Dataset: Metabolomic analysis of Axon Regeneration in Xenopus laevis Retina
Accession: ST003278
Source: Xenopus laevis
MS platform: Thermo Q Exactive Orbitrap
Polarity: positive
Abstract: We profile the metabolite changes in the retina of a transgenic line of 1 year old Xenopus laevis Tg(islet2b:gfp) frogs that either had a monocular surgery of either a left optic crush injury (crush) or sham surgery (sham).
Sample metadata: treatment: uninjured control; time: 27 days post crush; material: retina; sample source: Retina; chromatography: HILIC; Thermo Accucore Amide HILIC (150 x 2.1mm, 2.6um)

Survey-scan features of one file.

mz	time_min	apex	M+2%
479.0938	1.06	3.2e5	-
408.3666	1.06	3.1e5	-
477.3079	1.06	3.1e5	-
141.1018	1.06	3.0e5	-
240.9662	1.06	2.9e5	-
407.0484	1.06	2.9e5	-
507.3272	1.06	2.9e5	-
511.0835	1.06	2.8e5	-
276.2676	1.06	2.8e5	-
695.4314	1.06	2.7e5	-
573.2958	1.06	2.6e5	-
83.0608	1.13	3.1e6	-
146.1171	1.13	2.9e6	-
113.1073	1.13	2.6e6	-
483.1638	1.13	2.6e6	5
180.0584	1.13	2.0e6	-
393.2846	1.13	2.0e6	-
432.2366	1.13	1.8e6	-
526.4297	1.13	1.5e6	-
460.2677	1.13	1.4e6	-
482.4035	1.13	1.4e6	-
105.1105	1.13	1.3e6	-
542.4245	1.13	1.2e6	-
179.0632	1.13	1.2e6	-
388.2527	1.13	1.2e6	-
484.3827	1.13	1.1e6	-
512.4141	1.13	1.1e6	-
429.3712	1.13	1.1e6	-
299.1202	1.13	1.1e6	-
344.2267	1.13	1.0e6	-
556.4400	1.13	9.8e5	-
468.3879	1.13	9.7e5	-
87.1001	1.13	9.5e5	-
528.4089	1.13	9.2e5	-
586.4504	1.13	9.1e5	-
432.2792	1.13	9.0e5	-
440.3567	1.13	8.6e5	-
620.4346	1.13	8.2e5	-
576.4081	1.13	8.1e5	-
280.0957	1.13	8.1e5	-
614.4818	1.13	7.8e5	-
610.3697	1.13	7.8e5	-
572.4349	1.13	7.1e5	-
219.0944	1.13	6.8e5	-
531.3849	1.13	6.6e5	-
396.3306	1.13	6.3e5	-
566.3436	1.13	6.2e5	-
173.1068	1.13	6.0e5	-
654.3957	1.13	5.8e5	-
354.1474	1.13	5.7e5	-
867.5228	1.13	5.6e5	-
630.4765	1.13	5.5e5	-
553.3118	1.13	5.5e5	-
488.3557	1.13	5.4e5	-
658.5077	1.13	5.2e5	-
431.2455	1.13	5.1e5	-
228.2679	1.13	5.0e5	-
664.4605	1.13	5.0e5	-
522.3176	1.13	4.9e5	-
327.0721	1.13	4.8e5	-
380.3357	1.13	4.6e5	-
526.3569	1.13	4.5e5	-
409.1820	1.13	4.4e5	-
547.2779	1.13	4.4e5	-
324.1500	1.13	4.2e5	-
547.3797	1.13	4.1e5	-
348.3249	1.13	4.0e5	-
587.2728	1.13	4.0e5	-
123.0789	1.13	4.0e5	-
616.4609	1.13	4.0e5	-
527.2730	1.13	3.9e5	-
141.1382	1.13	3.8e5	-
674.5028	1.13	3.7e5	-
220.0896	1.13	3.5e5	-
675.3250	1.13	3.5e5	-
591.3850	1.13	3.5e5	-
139.1226	1.13	3.4e5	-
434.3111	1.13	3.4e5	-
475.3016	1.13	3.4e5	-
561.3952	1.13	3.3e5	-
563.3537	1.13	3.3e5	-
411.1606	1.13	3.2e5	-
478.2914	1.13	3.2e5	-
164.0396	1.13	3.1e5	-
313.3201	1.13	3.0e5	-
688.5185	1.13	2.9e5	-
591.4055	1.13	2.7e5	-
461.3469	1.13	2.7e5	-
549.3380	1.13	2.7e5	-
422.3191	1.13	2.7e5	-
261.1300	1.16	1.3e6	-
503.3535	1.25	3.1e6	-
437.2341	1.25	3.1e6	-
132.0029	1.25	3.1e6	-
242.2834	1.25	3.1e6	-
220.0789	1.25	3.0e6	-
424.3615	1.25	3.0e6	-
385.2909	1.25	3.0e6	-
531.3849	1.25	3.0e6	-
313.3200	1.25	3.0e6	-
100.1123	1.25	3.0e6	-
528.4087	1.25	2.9e6	-
453.2078	1.25	2.9e6	-
366.3200	1.25	2.9e6	-
654.3955	1.25	2.8e6	-
160.1327	1.25	2.8e6	-
111.0917	1.25	2.8e6	-
91.0544	1.25	2.8e6	-
543.2466	1.25	2.7e6	-
203.1748	1.25	2.7e6	-
330.3142	1.25	2.7e6	-
380.3355	1.25	2.7e6	-
503.3325	1.25	2.7e6	-
271.2735	1.25	2.7e6	-
509.2858	1.25	2.7e6	-
547.3587	1.25	2.6e6	-
357.2597	1.25	2.6e6	-
675.3250	1.25	2.6e6	-
302.2831	1.25	2.6e6	-
571.2988	1.25	2.5e6	-
208.1172	1.25	2.5e6	-
517.3692	1.25	2.5e6	-
327.0720	1.25	2.5e6	-
121.9742	1.25	2.4e6	-
200.2002	1.25	2.4e6	-
387.0856	1.25	2.3e6	-
90.9769	1.25	2.3e6	-
414.2137	1.25	2.3e6	-
478.2914	1.25	2.3e6	-
563.3535	1.25	2.3e6	-
285.2892	1.25	2.3e6	-
581.3638	1.25	2.2e6	-
591.3846	1.25	2.2e6	-
615.3250	1.25	2.2e6	-
600.4659	1.25	2.2e6	-
411.1604	1.25	2.2e6	-
444.3299	1.25	2.2e6	-
254.2833	1.25	2.1e6	-
505.3119	1.25	2.1e6	-
461.2856	1.25	2.1e6	-
719.3507	1.25	2.1e6	-
475.3014	1.25	2.1e6	-
405.2596	1.25	2.1e6	-
439.2206	1.25	2.1e6	-
338.2596	1.25	2.1e6	-
685.3898	1.25	2.0e6	-
352.3043	1.25	2.0e6	-
526.3568	1.25	2.0e6	-
342.3354	1.25	2.0e6	-
368.4236	1.25	2.0e6	-
366.2907	1.25	2.0e6	-
635.4109	1.25	2.0e6	-
473.2628	1.25	2.0e6	-
575.4108	1.25	2.0e6	-
547.3796	1.25	1.9e6	-
489.3172	1.25	1.9e6	-
533.3434	1.25	1.9e6	-
577.3693	1.25	1.9e6	-
497.2339	1.25	1.9e6	-
245.1098	1.25	1.9e6	-
182.1898	1.25	1.9e6	-
374.3402	1.25	1.9e6	-
625.3899	1.25	1.8e6	-
867.5223	1.25	1.8e6	-
228.2315	1.25	1.8e6	-
69.0453	1.25	1.8e6	-
221.0735	1.25	1.7e6	-
270.3144	1.25	1.7e6	-
489.3379	1.25	1.7e6	-
272.2937	1.25	1.7e6	-
130.1588	1.25	1.7e6	-
431.2753	1.25	1.7e6	-
144.1379	1.25	1.7e6	-
172.9792	1.25	1.7e6	-
206.0759	1.25	1.7e6	-
81.9882	1.25	1.7e6	-
193.1807	1.25	1.6e6	-
258.2781	1.25	1.6e6	-
405.0517	1.25	1.6e6	-
499.2205	1.25	1.6e6	-
94.0653	1.25	1.6e6	-
495.0888	1.25	1.6e6	-
434.3109	1.25	1.6e6	-
196.2054	1.25	1.6e6	-
540.3724	1.25	1.6e6	-
299.3049	1.25	1.6e6	-
141.1018	1.25	1.5e6	-
459.3063	1.25	1.5e6	-
607.3797	1.25	1.5e6	-
729.4159	1.25	1.5e6	-
616.4608	1.25	1.5e6	-
242.2469	1.25	1.5e6	-
533.3641	1.25	1.5e6	-
312.3613	1.25	1.5e6	-
280.2990	1.25	1.5e6	-
289.1401	1.25	1.5e6	-
659.3504	1.25	1.4e6	-
549.3379	1.25	1.4e6	-
101.1075	1.25	1.4e6	-
129.1384	1.25	1.4e6	-
619.4369	1.25	1.4e6	-
215.1247	1.25	1.4e6	-
481.2602	1.25	1.3e6	-
224.1848	1.25	1.3e6	-
415.2805	1.25	1.3e6	-
593.3640	1.25	1.3e6	-
763.3767	1.25	1.3e6	-
308.0266	1.25	1.3e6	-
465.2595	1.25	1.3e6	-
114.1277	1.25	1.3e6	-
71.0820	1.25	1.3e6	-
703.3769	1.25	1.2e6	-
561.3951	1.25	1.2e6	-
345.2299	1.25	1.2e6	-
400.3040	1.25	1.2e6	-
477.3418	1.25	1.2e6	-
449.3468	1.25	1.2e6	-
591.4051	1.25	1.2e6	-
669.4160	1.25	1.2e6	-
466.4085	1.25	1.2e6	-
674.5026	1.25	1.1e6	-
541.2601	1.25	1.1e6	-
545.2439	1.25	1.1e6	-
326.2523	1.25	1.1e6	-
605.4210	1.25	1.1e6	-
540.4236	1.25	1.1e6	-
479.0937	1.25	1.1e6	-
461.3466	1.25	1.1e6	-
434.2651	1.25	1.0e6	-
389.2492	1.25	1.0e6	-
525.2861	1.25	1.0e6	-
421.2309	1.25	1.0e6	-
659.5812	1.25	1.0e6	-
355.2806	1.25	1.0e6	-
297.1047	1.25	1.0e6	-
485.2436	1.25	1.0e6	-
773.4426	1.25	9.9e5	-
527.3094	1.25	9.8e5	-
425.2855	1.25	9.6e5	-
452.3928	1.25	9.6e5	-
275.1456	1.25	9.6e5	-
376.2575	1.25	9.6e5	-
350.3253	1.25	9.5e5	-
352.2314	1.25	9.2e5	-
148.0963	1.25	9.1e5	-
511.0835	1.25	8.9e5	-
577.3901	1.25	8.6e5	-
665.4214	1.25	8.3e5	-
557.1774	1.25	8.1e5	-
457.3481	1.25	8.0e5	-
317.0480	1.25	7.8e5	-
388.3923	1.25	7.7e5	-
347.1663	1.25	7.6e5	-
678.4759	1.25	7.6e5	-
97.0762	1.25	7.6e5	-
516.2932	1.29	1.1e6	-
284.3367	1.29	4.2e5	-
479.3574	1.30	1.1e6	-
547.2777	1.30	4.7e5	-
652.4090	1.30	3.1e5	-
339.1514	1.30	2.8e5	-
270.1900	1.30	2.7e5	-
87.0920	1.36	1.2e6	-
722.5031	1.36	3.6e5	-
501.3741	1.36	2.8e5	-
87.6979	1.36	2.7e5	-
328.2319	1.37	3.0e6	-
570.4559	1.37	3.0e6	-
556.4404	1.37	2.9e6	-
512.4143	1.37	2.8e6	-
484.3830	1.37	2.8e6	-
468.3882	1.37	2.8e6	-
438.3776	1.37	2.7e6	-
654.3960	1.37	2.6e6	45
664.4606	1.37	2.4e6	-
586.4507	1.37	2.4e6	-
528.4090	1.37	2.4e6	-
614.4820	1.37	2.2e6	-
698.4221	1.37	2.0e6	33
520.3312	1.37	1.9e6	-
630.4765	1.37	1.9e6	-
257.1780	1.37	1.6e6	-
572.4351	1.37	1.6e6	-
345.2301	1.37	1.5e6	-
564.3571	1.37	1.4e6	-
444.3303	1.37	1.4e6	-
708.4871	1.37	1.4e6	-
372.2579	1.37	1.4e6	-
658.5076	1.37	1.3e6	-
568.3407	1.37	1.2e6	-
742.4480	1.37	1.1e6	-
644.4923	1.37	1.0e6	-
489.3599	1.37	9.8e5	-
391.1920	1.37	9.7e5	-
408.3669	1.37	9.5e5	-
496.4192	1.37	9.0e5	-
296.2424	1.37	8.5e5	-
524.3145	1.37	8.3e5	-
702.5341	1.37	8.2e5	-
752.5128	1.37	8.0e5	-
718.5289	1.37	7.3e5	-
786.4738	1.37	7.2e5	-
688.5184	1.37	6.6e5	-
285.2093	1.37	6.4e5	-
314.2162	1.37	6.2e5	-
540.4451	1.37	6.0e5	-
416.2840	1.37	5.9e5	-
510.4348	1.37	5.8e5	-
660.4868	1.37	5.6e5	-
746.5598	1.37	5.4e5	-
601.4697	1.37	5.2e5	-
343.1039	1.37	5.1e5	-
407.0486	1.37	5.1e5	-
458.1434	1.37	5.0e5	-
422.3824	1.37	5.0e5	-
584.4711	1.37	4.9e5	-
573.2960	1.37	4.6e5	-
527.3602	1.37	4.4e5	-
546.3981	1.37	4.2e5	-
474.2673	1.37	4.0e5	-
479.2949	1.37	3.8e5	-
540.4087	1.37	3.7e5	-
830.4993	1.37	3.6e5	-
474.2902	1.37	3.5e5	-
704.5128	1.37	3.3e5	-
590.4235	1.37	3.3e5	-
732.5439	1.37	3.2e5	-
946.7743	1.37	3.0e5	-
115.1230	1.37	3.0e5	-
452.3201	1.37	3.0e5	-
125.1072	1.43	2.9e6	-
522.3177	1.43	2.9e6	-
342.1007	1.43	2.9e6	-
352.1813	1.43	2.8e6	-
132.1017	1.43	2.3e6	-
440.4085	1.43	2.2e6	-
270.2783	1.43	2.2e6	-
283.3180	1.43	2.0e6	-
118.1226	1.43	1.9e6	-
123.0552	1.43	1.9e6	-
173.0780	1.43	1.8e6	-
153.1382	1.43	1.4e6	-
567.3470	1.43	1.4e6	-
503.3326	1.43	1.1e6	-
680.4783	1.43	1.1e6	-
283.1742	1.43	1.0e6	-
308.2421	1.43	1.0e6	-
215.1248	1.43	1.0e6	-
708.5091	1.43	9.8e5	-
468.4396	1.43	9.5e5	-
91.0544	1.43	8.9e5	-
121.0161	1.43	7.7e5	-
127.1228	1.43	7.3e5	-
278.1071	1.43	6.7e5	-
444.3071	1.43	6.2e5	-
472.3617	1.43	5.8e5	-
366.1594	1.43	5.8e5	-
582.3677	1.43	5.6e5	-
450.2893	1.43	5.6e5	-
796.5390	1.43	5.0e5	-
634.4501	1.43	5.0e5	-
243.1549	1.43	4.7e5	-
480.2883	1.43	4.6e5	-
438.2377	1.43	4.2e5	-
341.2652	1.43	4.1e5	-
395.3546	1.43	3.8e5	-
233.2005	1.53	3.0e6	-
198.0971	1.53	2.7e6	-
277.1131	1.53	2.7e6	-
346.3092	1.53	2.7e6	-
365.1559	1.53	2.6e6	-
393.2081	1.53	2.6e6	-
321.1299	1.53	2.4e6	-
440.4083	1.53	2.4e6	-
277.1039	1.53	2.3e6	-
212.1486	1.53	2.3e6	-
532.3824	1.53	2.3e6	-
576.4084	1.53	2.2e6	-
273.1662	1.53	2.1e6	-
239.1481	1.53	2.0e6	-
324.1500	1.53	2.0e6	-
195.1221	1.53	1.9e6	-
610.3697	1.53	1.9e6	30
284.2057	1.53	1.9e6	-
566.3435	1.53	1.9e6	26
393.2846	1.53	1.8e6	-
337.1451	1.53	1.8e6	-
228.2679	1.53	1.8e6	-
409.1820	1.53	1.8e6	-
488.3562	1.53	1.7e6	-
125.1071	1.53	1.7e6	-
318.2781	1.53	1.6e6	-
326.3769	1.53	1.6e6	-
483.1637	1.53	1.5e6	-
144.9818	1.53	1.5e6	-
620.4346	1.53	1.5e6	-
654.3955	1.53	1.5e6	30
493.3119	1.53	1.4e6	-
437.2343	1.53	1.4e6	-
328.2317	1.53	1.4e6	-
